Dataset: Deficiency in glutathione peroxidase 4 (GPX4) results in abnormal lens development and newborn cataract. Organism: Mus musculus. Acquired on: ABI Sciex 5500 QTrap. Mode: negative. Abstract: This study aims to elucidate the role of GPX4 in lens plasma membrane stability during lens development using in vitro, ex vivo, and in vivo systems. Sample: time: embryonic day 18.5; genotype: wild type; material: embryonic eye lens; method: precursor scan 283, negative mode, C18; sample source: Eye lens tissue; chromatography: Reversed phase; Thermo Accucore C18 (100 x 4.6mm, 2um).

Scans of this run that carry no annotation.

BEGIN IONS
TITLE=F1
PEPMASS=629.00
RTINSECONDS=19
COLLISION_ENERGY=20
628.91 100
404.89 49
608.89 47
424.89 45
464.91 39
444.89 38
484.94 36
352.90 32
568.94 31
385.00 30
367.04 27
588.93 25
365.07 24
320.94 24
326.94 23
508.88 23
368.90 22
610.83 22
525.00 21
380.94 19
392.89 18
437.02 18
END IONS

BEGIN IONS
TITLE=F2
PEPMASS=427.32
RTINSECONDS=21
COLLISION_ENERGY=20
406.93 100
366.94 96
386.90 74
346.97 72
303.00 47
326.98 32
307.03 32
342.92 30
323.02 26
338.98 24
179.04 23
318.99 22
358.96 21
282.96 20
340.93 20
301.09 19
304.98 17
408.91 16
328.90 16
242.98 16
143.10 13
259.01 13
END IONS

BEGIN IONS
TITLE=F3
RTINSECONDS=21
453.00 100
END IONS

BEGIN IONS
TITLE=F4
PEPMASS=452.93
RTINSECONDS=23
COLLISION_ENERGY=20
452.92 100
328.99 51
432.93 39
412.89 32
392.93 28
348.98 25
352.91 24
372.97 23
332.99 17
305.00 16
316.88 13
301.06 10
334.96 9
391.14 9
298.98 8
368.92 8
303.06 8
388.91 8
310.90 7
364.99 7
394.94 7
424.86 7
END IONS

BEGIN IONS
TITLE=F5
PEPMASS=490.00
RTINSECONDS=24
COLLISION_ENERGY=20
489.92 100
469.90 33
429.91 30
305.97 23
317.02 20
350.00 17
232.99 16
386.00 15
345.96 15
365.93 14
389.96 14
404.03 13
471.87 12
343.94 11
299.95 11
171.02 10
449.92 10
186.96 10
213.06 9
318.00 9
309.88 8
391.93 7
END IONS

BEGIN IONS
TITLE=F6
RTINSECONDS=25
418.00 100
END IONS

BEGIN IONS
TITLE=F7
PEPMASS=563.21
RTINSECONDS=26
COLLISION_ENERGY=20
562.86 100
418.94 75
398.91 47
370.85 42
542.92 42
378.97 37
358.90 31
416.95 31
352.90 30
458.89 29
442.91 27
301.05 26
462.90 26
334.92 25
502.89 25
311.14 24
312.91 24
482.89 24
363.10 23
396.91 23
330.96 20
376.95 20
END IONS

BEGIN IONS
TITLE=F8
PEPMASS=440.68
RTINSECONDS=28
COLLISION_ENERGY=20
440.93 100
316.96 57
360.96 35
336.98 31
420.92 31
381.00 23
400.98 20
315.01 16
376.95 15
297.08 12
313.00 12
273.08 10
422.90 10
340.99 9
332.96 8
288.98 6
320.99 6
334.92 5
357.12 5
266.94 4
268.99 4
274.86 4
END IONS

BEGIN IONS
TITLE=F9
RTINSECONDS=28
455.50 100
END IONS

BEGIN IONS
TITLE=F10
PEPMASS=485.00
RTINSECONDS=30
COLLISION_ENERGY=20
484.91 100
388.81 63
301.00 42
464.88 38
340.93 37
424.91 27
360.98 26
444.93 25
311.17 22
370.83 21
404.91 21
420.90 18
320.99 18
380.96 17
312.96 15
329.02 13
316.96 13
376.91 13
309.05 12
330.97 12
352.88 11
396.87 11
END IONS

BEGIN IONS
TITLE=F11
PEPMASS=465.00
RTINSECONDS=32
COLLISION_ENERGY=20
464.93 100
300.97 47
444.92 45
340.97 42
320.96 40
384.92 35
360.94 25
404.95 24
364.95 22
424.88 22
356.97 16
344.99 14
322.91 13
311.00 13
324.97 13
318.93 12
400.92 12
378.97 11
426.88 11
338.97 10
376.92 10
326.99 9
END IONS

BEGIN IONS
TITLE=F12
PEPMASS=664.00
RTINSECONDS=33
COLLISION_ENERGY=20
663.90 100
643.84 54
303.06 51
353.94 48
623.87 46
439.95 37
579.96 36
448.91 34
452.03 34
581.80 34
362.20 30
366.95 30
559.94 29
396.89 28
386.88 27
523.93 25
305.95 24
311.15 22
407.93 22
373.89 21
479.91 21
304.13 20
END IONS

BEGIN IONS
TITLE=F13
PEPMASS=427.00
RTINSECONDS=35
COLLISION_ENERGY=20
426.88 100
406.89 41
346.93 29
386.95 25
366.92 21
323.03 20
307.07 17
222.99 17
303.00 17
318.95 9
347.24 9
343.00 9
354.84 9
314.98 8
327.06 8
408.84 8
274.99 7
198.95 6
255.04 6
298.93 5
389.00 5
316.98 5
END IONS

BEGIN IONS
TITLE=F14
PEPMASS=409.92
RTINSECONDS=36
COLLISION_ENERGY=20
409.92 100
131.00 98
389.94 29
172.11 28
153.01 28
151.06 25
305.94 24
349.96 23
173.01 22
195.03 21
214.16 21
321.96 18
245.97 17
237.10 15
324.04 13
369.90 13
313.90 12
131.36 12
133.16 12
156.07 10
391.89 10
129.93 10
END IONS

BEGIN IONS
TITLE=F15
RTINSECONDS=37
404.40 100
END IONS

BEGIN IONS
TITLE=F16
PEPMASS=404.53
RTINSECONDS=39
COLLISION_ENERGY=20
404.92 100
364.93 39
384.98 34
344.98 31
300.97 26
324.98 22
260.97 22
305.00 19
320.96 13
240.99 12
281.00 12
340.91 12
316.93 11
357.01 10
386.90 9
274.94 7
237.02 7
315.11 7
254.99 7
318.90 7
365.31 6
172.08 6
END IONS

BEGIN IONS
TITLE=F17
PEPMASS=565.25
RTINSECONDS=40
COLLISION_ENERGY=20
380.91 100
564.91 71
382.92 55
400.87 53
484.82 49
504.89 40
304.99 36
544.91 35
350.94 29
328.97 27
420.95 27
342.92 25
360.95 25
378.92 25
352.88 23
376.90 23
425.06 23
332.99 22
341.13 21
303.88 18
322.88 18
464.86 18
END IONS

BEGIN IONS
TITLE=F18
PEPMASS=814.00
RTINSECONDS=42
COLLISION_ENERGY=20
630.81 100
609.97 88
506.85 72
813.82 62
549.92 60
795.86 56
565.88 52
564.04 50
545.90 48
616.95 48
627.90 44
814.22 40
338.97 38
353.96 36
379.92 36
528.91 36
422.98 32
536.89 32
451.96 30
574.84 30
569.84 28
673.98 28
END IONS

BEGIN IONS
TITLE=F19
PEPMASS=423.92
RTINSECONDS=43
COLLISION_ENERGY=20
423.87 100
250.95 50
300.17 31
343.99 29
320.02 26
404.03 24
364.07 23
383.89 23
405.83 22
279.95 19
146.96 10
167.13 9
317.91 9
186.99 7
357.96 6
207.04 6
214.14 6
215.07 5
297.99 5
335.02 3
344.30 3
143.09 2
END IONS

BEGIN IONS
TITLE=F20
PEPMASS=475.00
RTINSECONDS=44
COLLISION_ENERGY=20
474.93 100
434.97 35
454.87 33
330.96 31
414.87 19
389.00 18
314.93 17
394.95 17
390.91 16
350.98 13
321.00 12
305.01 12
374.81 11
410.81 11
307.01 11
475.27 10
342.99 10
412.76 9
214.23 8
406.94 8
366.97 8
233.05 7
END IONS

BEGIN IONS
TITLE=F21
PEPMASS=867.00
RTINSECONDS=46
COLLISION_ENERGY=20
866.83 100
766.92 56
452.90 41
622.86 41
848.80 41
302.90 32
544.90 32
684.86 32
384.95 32
414.88 32
510.97 32
826.94 32
642.81 31
636.95 30
702.81 29
476.95 28
320.99 28
470.93 28
602.88 28
662.86 27
326.99 26
394.94 26
END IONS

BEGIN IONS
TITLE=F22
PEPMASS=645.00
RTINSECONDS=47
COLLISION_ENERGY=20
460.90 100
644.92 87
480.87 83
584.88 78
394.92 62
564.88 55
396.94 49
544.95 46
420.86 45
440.93 45
624.91 38
348.99 36
500.97 33
364.99 30
418.90 29
604.85 29
392.96 28
346.95 26
357.01 25
606.94 25
316.98 24
520.95 24
END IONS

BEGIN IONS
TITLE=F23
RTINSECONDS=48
456.75 100
END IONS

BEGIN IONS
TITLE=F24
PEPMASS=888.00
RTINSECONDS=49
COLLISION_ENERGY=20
599.85 100
445.87 97
373.92 83
537.87 69
578.19 62
723.92 59
502.01 52
683.84 52
518.89 45
385.95 41
440.87 41
485.90 41
573.99 41
887.77 41
351.04 38
547.88 34
627.73 34
835.71 34
311.90 31
511.85 31
515.85 31
389.05 28
END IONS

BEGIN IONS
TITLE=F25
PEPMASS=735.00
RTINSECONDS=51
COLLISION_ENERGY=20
734.86 100
550.85 72
574.87 63
446.93 46
714.83 43
594.90 42
654.83 39
378.97 36
490.93 35
480.90 33
670.81 33
510.88 32
694.82 31
311.01 30
408.92 29
403.09 25
570.89 25
414.90 25
442.91 24
615.02 24
422.88 22
508.89 22
END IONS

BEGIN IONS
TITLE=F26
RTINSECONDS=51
445.40 100
620.80 67
END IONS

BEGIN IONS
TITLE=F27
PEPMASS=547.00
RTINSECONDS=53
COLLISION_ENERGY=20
546.91 100
526.92 49
382.94 42
362.93 38
342.97 38
506.90 30
402.91 29
442.98 28
466.92 25
339.01 22
334.95 21
322.96 20
302.96 18
376.89 18
446.91 17
427.01 14
312.95 13
381.03 13
400.88 13
364.90 12
353.08 12
486.87 12
END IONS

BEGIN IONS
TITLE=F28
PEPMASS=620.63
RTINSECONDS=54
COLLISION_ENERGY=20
620.89 100
476.92 38
340.96 36
352.96 31
580.88 31
456.92 27
496.92 27
320.98 26
560.89 21
600.99 20
316.99 19
359.00 18
416.90 18
432.99 17
532.89 17
520.94 16
388.93 16
500.96 16
562.59 16
396.99 15
389.91 14
436.87 14
END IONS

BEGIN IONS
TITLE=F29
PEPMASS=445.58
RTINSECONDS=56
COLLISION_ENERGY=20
445.90 100
171.05 63
353.85 46
405.92 44
341.97 43
300.96 40
325.94 39
385.91 30
233.02 29
181.06 28
191.01 28
355.99 24
301.96 24
337.86 23
354.25 21
168.99 20
309.03 20
208.97 18
360.03 17
426.49 17
320.07 16
377.90 16
END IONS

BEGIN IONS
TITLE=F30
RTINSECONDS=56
409.14 100
END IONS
